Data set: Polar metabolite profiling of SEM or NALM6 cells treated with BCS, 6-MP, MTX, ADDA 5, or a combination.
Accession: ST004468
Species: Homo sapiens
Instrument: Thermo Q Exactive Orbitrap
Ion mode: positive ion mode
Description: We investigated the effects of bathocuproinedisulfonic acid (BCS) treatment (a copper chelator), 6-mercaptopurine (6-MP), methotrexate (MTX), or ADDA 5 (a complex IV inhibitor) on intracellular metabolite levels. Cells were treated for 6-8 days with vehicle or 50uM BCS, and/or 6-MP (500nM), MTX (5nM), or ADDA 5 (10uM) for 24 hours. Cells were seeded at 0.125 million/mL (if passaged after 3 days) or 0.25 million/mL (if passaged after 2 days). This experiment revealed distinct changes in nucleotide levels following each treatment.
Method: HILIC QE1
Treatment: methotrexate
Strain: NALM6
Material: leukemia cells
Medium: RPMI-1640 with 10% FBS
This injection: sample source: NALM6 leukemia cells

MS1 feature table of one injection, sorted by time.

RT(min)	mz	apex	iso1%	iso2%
10.43	234.148	6.2e4	-	-
10.43	381.170	5.9e4	-	-
10.43	786.598	5.6e4	-	-
10.43	156.138	5.0e4	-	-
10.43	431.092	4.8e4	-	-
10.43	241.081	4.7e4	-	-
10.43	185.165	4.5e4	-	-
10.43	151.096	4.3e4	-	-
10.46	362.119	2.7e5	-	-
10.46	391.043	2.4e5	-	-
10.46	359.069	1.4e5	-	-
10.46	746.097	1.4e5	-	-
10.46	569.009	1.1e5	-	-
10.46	548.228	8.1e4	-	-
10.46	428.384	7.5e4	-	-
10.46	177.050	6.7e4	-	-
10.46	342.081	6.3e4	-	-
10.46	170.117	5.6e4	-	-
10.46	483.084	5.5e4	-	-
10.46	312.125	5.5e4	-	-
10.46	438.123	5.2e4	-	-
10.46	356.082	5.1e4	-	-
10.49	85.039	5.8e5	-	-
10.49	247.056	4.8e5	-	-
10.49	124.050	1.9e5	-	-
10.49	334.087	8.2e4	-	-
10.49	507.259	5.8e4	-	-
10.49	298.126	4.7e4	-	-
10.51	375.114	5.4e5	17	-
10.51	169.060	4.9e4	-	-
10.51	174.076	4.2e4	-	-
10.51	192.076	4.2e4	-	-
10.54	124.094	2.4e5	-	-
10.54	495.108	6.3e4	-	-
10.54	179.081	5.5e4	-	-
10.57	124.123	2.5e5	-	-
10.57	125.092	9.3e4	-	-
10.57	211.071	5.0e4	-	-
10.59	365.069	1.5e5	-	-
10.59	360.113	1.2e5	-	-
10.59	189.050	1.1e5	-	-
10.59	452.103	1.1e5	-	-
10.59	307.065	9.4e4	-	-
10.59	246.000	9.1e4	-	-
10.59	198.148	9.0e4	-	-
10.59	388.048	7.2e4	-	-
10.59	445.177	6.8e4	-	-
10.59	439.223	6.8e4	-	-
10.59	680.478	6.1e4	-	-
10.59	110.071	5.9e4	-	-
10.59	161.071	5.8e4	-	-
10.59	377.118	5.6e4	-	-
10.59	452.245	5.5e4	-	-
10.59	249.071	4.9e4	-	-
10.59	128.070	4.9e4	-	-
10.59	96.044	4.8e4	-	-
10.59	348.055	4.7e4	-	-
10.59	315.081	4.7e4	-	-
10.62	277.102	4.8e5	11	-
10.62	518.256	3.6e5	-	-
10.62	451.119	3.5e5	17	-
10.62	206.113	3.2e5	-	-
10.62	370.097	1.4e5	-	-
10.62	251.027	1.0e5	-	-
10.62	355.097	8.3e4	-	-
10.62	265.066	7.5e4	-	-
10.62	484.128	6.3e4	-	-
10.62	744.081	6.1e4	-	-
10.62	124.040	5.6e4	-	-
10.62	374.362	5.5e4	-	-
10.62	309.226	4.9e4	-	-
10.62	462.086	4.7e4	-	-
10.62	278.120	4.5e4	-	-
10.62	306.081	4.4e4	-	-
10.62	359.370	3.9e4	-	-
10.65	513.119	8.5e4	-	-
10.65	305.097	6.4e4	-	-
10.65	433.108	5.6e4	-	-
10.65	194.084	4.4e4	-	-
10.68	229.045	7.0e5	10	-
10.68	125.084	6.0e5	-	-
10.68	118.079	1.5e5	-	-
10.68	243.143	8.8e4	-	-
10.68	237.196	4.6e4	-	-
10.68	319.113	4.3e4	-	-
10.68	205.060	4.2e4	-	-
10.68	188.128	4.2e4	-	-
10.68	158.117	4.1e4	-	-
10.70	190.034	2.9e5	-	-
10.70	181.008	2.6e5	-	-
10.70	208.045	2.4e5	-	-
10.70	230.027	2.1e5	-	-
10.70	361.087	1.2e5	-	-
10.70	147.028	1.2e5	-	-
10.70	183.040	1.1e5	-	-
10.70	383.092	1.1e5	-	-
10.70	131.085	6.1e4	-	-
10.70	160.096	5.0e4	-	-
10.73	199.144	6.6e4	-	-
10.73	172.141	5.7e4	-	-
10.73	433.330	5.0e4	-	-
10.73	214.180	4.1e4	-	-
10.76	197.103	5.4e4	-	-
10.76	154.061	5.4e4	-	-
10.76	393.290	4.9e4	-	-
10.78	347.071	5.5e5	-	-
10.78	242.641	3.4e5	-	-
10.78	176.139	6.0e4	-	-
10.78	112.087	6.0e4	-	-
10.78	143.081	5.9e4	-	-
10.78	404.024	5.8e4	-	-
10.81	537.037	3.0e5	19	-
10.81	346.087	2.8e5	-	-
10.81	95.060	1.3e5	-	-
10.81	484.275	1.1e5	-	-
10.81	469.129	7.8e4	-	-
10.81	112.095	6.9e4	-	-
10.81	133.079	6.6e4	-	-
10.81	289.066	6.2e4	-	-
10.81	139.074	6.2e4	-	-
10.81	84.055	6.0e4	-	-
10.81	599.002	5.7e4	-	-
10.81	365.025	5.2e4	-	-
10.81	161.082	5.0e4	-	-
10.81	168.068	4.2e4	-	-
10.84	216.050	2.8e5	-	-
10.84	172.024	1.3e5	-	-
10.84	260.039	1.2e5	-	-
10.84	123.079	8.1e4	-	-
10.84	206.077	7.1e4	-	-
10.84	268.066	6.6e4	-	-
10.84	196.006	6.5e4	-	-
10.84	434.092	6.5e4	-	-
10.84	275.050	6.0e4	-	-
10.84	151.050	4.8e4	-	-
10.84	96.044	4.2e4	-	-
10.84	194.044	4.0e4	-	-
10.84	163.111	4.0e4	-	-
10.87	236.123	6.9e5	10	-
10.87	365.082	4.5e5	-	-
10.87	225.071	2.5e5	-	-
10.87	124.050	1.8e5	-	-
10.87	314.107	1.3e5	-	-
10.87	174.997	1.3e5	-	-
10.87	231.061	1.2e5	-	-
10.87	211.018	7.2e4	-	-
10.87	267.118	6.3e4	-	-
10.87	360.053	6.3e4	-	-
10.87	474.085	4.9e4	-	-
10.87	416.081	4.3e4	-	-
10.87	420.318	3.9e4	-	-
10.89	247.055	5.2e5	-	-
10.89	446.093	2.0e5	-	-
10.89	597.999	2.0e5	-	-
10.89	377.082	1.8e5	-	-
10.89	240.050	1.1e5	-	-
10.89	386.080	1.1e5	-	-
10.89	444.077	7.8e4	-	-
10.89	363.066	7.6e4	-	-
10.89	344.108	7.5e4	-	-
10.89	255.008	6.9e4	-	-
10.89	320.108	6.7e4	-	-
10.89	302.098	5.2e4	-	-
10.89	354.102	4.4e4	-	-
10.89	261.071	4.3e4	-	-
10.89	192.076	3.9e4	-	-
10.95	181.014	6.6e4	-	-
10.95	315.067	5.1e4	-	-
10.97	244.045	1.6e5	-	-
10.97	157.988	1.3e5	-	-
10.97	169.977	1.1e5	-	-
10.97	618.197	8.1e4	-	-
10.97	139.988	8.0e4	-	-
10.97	229.973	7.0e4	-	-
10.97	200.040	5.8e4	-	-
10.97	359.371	4.0e4	-	-
10.97	194.029	3.9e4	-	-
11.00	199.015	1.7e5	-	-
11.00	196.016	1.7e5	-	-
11.00	236.051	1.4e5	-	-
11.00	270.001	1.2e5	-	-
11.00	198.017	1.1e5	-	-
11.00	271.997	5.2e4	-	-
11.00	200.012	5.1e4	-	-
11.03	443.094	7.3e4	-	-
11.03	255.977	5.0e4	-	-
11.03	365.025	4.7e4	-	-
11.06	213.035	1.3e5	-	-
11.06	166.064	1.1e5	-	-
11.06	706.081	9.6e4	-	-
11.06	82.014	6.3e4	-	-
11.06	197.001	5.8e4	-	-
11.06	254.061	5.3e4	-	-
11.08	182.077	1.1e5	-	-
11.08	706.368	8.9e4	-	-
11.08	165.067	7.6e4	-	-
11.08	125.093	7.5e4	-	-
11.08	238.089	4.1e4	-	-
11.08	337.076	4.0e4	-	-
11.08	178.159	3.9e4	-	-
11.11	164.066	7.5e5	-	-
11.11	125.084	6.4e5	-	-
11.11	307.076	6.3e5	10	-
11.11	123.040	5.3e5	12	13
11.11	154.990	4.9e5	-	-
11.11	195.025	3.6e5	-	-
11.11	184.108	3.6e5	10	-
11.11	156.990	3.4e5	-	-
11.11	126.055	3.0e5	-	-
11.11	176.103	2.2e5	-	-
11.11	226.974	1.9e5	-	-
11.11	228.975	1.5e5	-	-
11.11	199.107	1.4e5	-	-
11.11	366.066	1.4e5	-	-
11.11	158.986	1.3e5	-	-
11.11	141.051	1.2e5	-	-
11.11	140.126	9.2e4	-	-
11.11	113.963	9.0e4	-	-
11.11	230.970	6.1e4	-	-
11.11	197.022	6.0e4	-	-
11.11	189.196	5.7e4	-	-
11.11	500.123	4.9e4	-	-
11.11	244.088	4.7e4	-	-
11.11	110.071	4.6e4	-	-
11.11	309.226	4.4e4	-	-
11.11	428.083	4.4e4	-	-
11.11	467.113	3.9e4	-	-
11.11	421.335	3.8e4	-	-
11.11	359.058	3.8e4	-	-
11.14	435.219	2.4e5	-	-
11.14	721.505	2.4e5	50	-
11.14	710.077	2.0e5	-	-
11.14	444.031	1.8e5	-	-
11.14	444.379	1.6e5	41	-
11.14	709.790	1.3e5	-	-
11.14	710.220	1.2e5	-	-
11.14	412.389	1.1e5	-	-
11.14	503.229	1.1e5	-	-
11.14	828.088	1.0e5	-	-
11.14	590.088	9.1e4	-	-
11.14	319.065	8.4e4	-	-
11.14	276.195	8.2e4	-	-
11.14	827.919	7.8e4	132	-
11.14	617.821	7.5e4	-	-
11.14	237.163	7.5e4	-	-
11.14	265.066	7.2e4	-	-
11.14	525.279	6.5e4	-	-
11.14	663.452	6.1e4	-	-
11.14	680.478	5.9e4	-	-
11.14	263.050	5.9e4	-	-
11.14	89.071	5.6e4	-	-
11.14	213.159	5.4e4	-	-
11.14	298.127	5.3e4	-	-
11.14	445.176	5.3e4	-	-
11.14	433.330	5.3e4	-	-
11.14	176.081	5.0e4	-	-
11.14	214.180	4.9e4	-	-
11.14	128.070	4.9e4	-	-
11.14	379.098	4.9e4	-	-
11.14	330.336	4.8e4	-	-
11.14	147.080	4.4e4	-	-
11.14	395.092	4.3e4	-	-
11.14	142.122	4.3e4	-	-
11.14	133.079	4.2e4	-	-
11.14	456.231	4.2e4	-	-
11.14	226.159	4.2e4	-	-
11.14	255.100	3.8e4	-	-
11.17	88.112	9.5e4	-	-
11.17	521.195	4.0e4	-	-
11.17	203.150	4.0e4	-	-
11.17	343.147	3.9e4	-	-
11.19	118.065	5.0e4	-	-
11.19	169.060	4.4e4	-	-
11.22	277.102	7.9e4	-	-
11.25	163.079	2.8e5	-	-
11.25	85.076	4.7e4	-	-
11.27	115.039	8.2e4	-	-
11.27	173.201	7.5e4	-	-
11.27	454.096	5.4e4	-	-
11.27	475.082	4.7e4	-	-
11.30	196.006	5.2e4	-	-
11.33	124.123	2.5e5	-	-
11.33	123.079	1.7e5	-	-
11.33	124.100	1.1e5	-	-
11.33	139.073	8.3e4	-	-
11.33	97.039	5.3e4	-	-
11.33	100.039	4.4e4	-	-
11.36	85.039	4.5e5	-	-
11.36	144.065	4.4e5	-	-
11.36	114.066	3.5e5	-	-
11.36	72.068	2.5e5	-	-
11.36	111.066	2.2e5	-	-
11.36	263.087	2.1e5	-	-
11.36	206.083	1.2e5	-	-
11.36	245.076	1.0e5	-	-
11.36	178.071	7.3e4	-	-
11.36	205.086	5.4e4	-	-
11.36	142.938	4.8e4	-	-
11.36	101.066	4.4e4	-	-
11.38	249.071	1.3e5	-	-
11.38	190.118	9.5e4	-	-
11.38	618.197	6.2e4	-	-
11.44	828.088	2.1e5	50	-
11.44	617.821	1.1e5	-	-
11.44	712.075	7.0e4	-	-
11.44	705.937	6.6e4	-	-
11.44	708.509	4.1e4	-	-
11.47	618.072	9.9e4	-	-
11.47	139.017	9.1e4	-	-
11.47	621.442	7.9e4	-	-
11.47	182.090	5.3e4	-	-
11.47	313.117	3.8e4	-	-
11.49	547.971	5.2e5	25	17
11.49	506.942	4.0e5	26	19
11.49	613.125	2.8e5	29	-
11.49	307.076	2.2e5	-	-
11.49	320.060	2.1e5	-	-
11.49	506.958	1.9e5	-	-
11.49	828.255	1.5e5	-	-
11.49	365.101	1.2e5	-	-
11.49	523.971	1.1e5	-	-
11.49	579.920	1.1e5	-	-
11.49	524.954	8.9e4	-	-
11.49	384.076	8.8e4	-	-
11.49	710.506	8.7e4	-	-
11.49	405.008	8.7e4	-	-
11.49	602.019	5.9e4	-	-
11.49	416.985	5.3e4	-	-
11.49	509.005	5.3e4	-	-
11.49	565.981	4.8e4	-	-
11.49	150.026	4.8e4	-	-
11.49	529.970	4.8e4	-	-
11.49	245.040	4.5e4	-	-
11.49	263.123	4.3e4	-	-
11.57	125.084	6.6e5	-	-
11.57	292.981	4.3e4	-	-
11.60	310.008	3.9e4	-	-
11.63	710.076	3.6e5	-	-
11.63	709.934	3.5e5	-	-
11.63	363.066	3.1e5	-	-
11.63	709.790	2.2e5	-	-
11.63	621.317	1.9e5	-	-
11.63	417.969	1.4e5	-	-
11.63	621.192	1.4e5	-	-
11.63	827.753	6.3e4	-	-
11.63	437.091	4.7e4	-	-
11.63	331.006	4.7e4	-	-
11.63	507.259	4.4e4	-	-
11.63	457.303	3.9e4	-	-
11.66	72.081	5.5e4	-	-
11.66	439.223	5.4e4	-	-
11.66	422.035	4.8e4	-	-
11.66	132.102	4.6e4	-	-
11.66	188.128	4.4e4	-	-
11.66	112.075	4.2e4	-	-
11.68	124.090	5.1e5	-	-
11.68	112.050	1.7e5	-	-
11.68	362.082	1.4e5	-	-
11.68	202.108	9.9e4	-	-
11.68	606.083	8.2e4	-	-
11.68	378.066	6.9e4	-	-
11.68	84.055	6.2e4	-	-
11.68	297.056	6.1e4	-	-
11.68	197.103	5.8e4	-	-
11.68	135.055	5.3e4	-	-
11.68	158.117	4.7e4	-	-
11.68	528.940	4.7e4	-	-
11.68	152.056	4.3e4	-	-
11.68	319.076	4.0e4	-	-
11.71	119.085	1.1e5	-	-
11.71	286.097	4.0e4	-	-
11.76	361.039	1.3e5	-	-
11.76	322.992	5.1e4	-	-
11.79	483.991	7.4e5	10	-
11.79	505.957	1.6e5	-	-
11.79	710.363	1.4e5	-	-
11.79	461.103	8.4e4	-	-
11.79	383.021	7.7e4	-	-
11.79	404.024	4.4e4	-	-
11.79	337.076	4.1e4	-	-
11.79	396.076	4.0e4	-	-
11.79	359.058	4.0e4	-	-
11.79	238.089	3.9e4	-	-
11.79	250.092	3.8e4	-	-
11.82	124.082	4.8e5	-	-
11.82	124.050	1.9e5	-	-
11.82	124.078	1.4e5	-	-
11.82	284.069	9.9e4	-	-
11.82	181.990	5.4e4	-	-
11.82	118.065	3.8e4	-	-
11.82	345.049	3.8e4	-	-
11.85	83.060	5.0e5	-	-
11.85	284.060	9.7e4	-	-
11.85	243.964	8.4e4	-	-
11.85	505.974	7.1e4	-	-
11.85	546.986	6.7e4	-	-
11.85	255.043	5.7e4	-	-
11.85	507.108	5.5e4	-	-
11.85	320.000	4.6e4	-	-
11.85	227.048	4.4e4	-	-
